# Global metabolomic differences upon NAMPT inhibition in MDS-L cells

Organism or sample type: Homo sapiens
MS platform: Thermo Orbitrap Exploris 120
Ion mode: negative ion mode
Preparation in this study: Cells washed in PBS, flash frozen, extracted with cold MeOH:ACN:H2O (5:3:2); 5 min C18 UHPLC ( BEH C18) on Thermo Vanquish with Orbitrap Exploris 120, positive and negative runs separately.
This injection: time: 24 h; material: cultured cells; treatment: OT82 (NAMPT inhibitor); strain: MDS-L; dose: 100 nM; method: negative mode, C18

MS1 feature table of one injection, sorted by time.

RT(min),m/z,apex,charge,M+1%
2.02,385.223,4.5e4,-,-
2.03,212.835,2.8e5,-,-
2.03,415.234,9.4e4,-,-
2.03,482.756,8.1e4,2,94
2.03,118.016,6.5e4,-,-
2.03,287.223,4.5e4,-,-
2.03,251.114,4.3e4,-,-
2.03,489.278,3.8e5,-,-
2.03,786.529,1.6e5,-,-
2.03,103.957,1.6e5,-,-
2.03,395.247,1.1e5,-,-
2.03,211.127,8.8e4,-,-
2.03,327.218,6.8e4,-,-
2.03,371.084,6.7e4,-,-
2.03,136.967,4.9e4,-,-
2.04,747.566,3.6e5,-,-
2.04,208.062,3.0e5,-,-
2.04,329.233,1.9e5,-,-
2.04,737.537,1.8e5,-,-
2.04,271.888,5.9e4,-,-
2.04,187.061,5.4e4,-,-
2.04,169.123,5.1e4,-,-
2.04,510.365,4.0e4,-,-
2.04,763.532,3.6e4,-,-
2.04,265.093,8.5e4,-,-
2.04,182.955,8.1e4,-,-
2.04,439.273,5.4e4,-,-
2.04,479.394,5.1e4,-,-
2.04,273.171,4.1e4,-,-
2.05,247.843,1.5e5,-,-
2.05,177.056,1.1e5,-,-
2.05,733.550,1.0e5,-,-
2.05,405.268,8.7e4,-,-
2.05,774.528,6.9e4,-,-
2.05,389.237,6.8e4,-,-
2.05,757.915,5.7e4,-,-
2.05,104.954,5.4e4,-,-
2.05,229.181,3.2e5,-,-
2.05,114.936,1.9e5,-,-
2.05,156.912,1.3e5,-,-
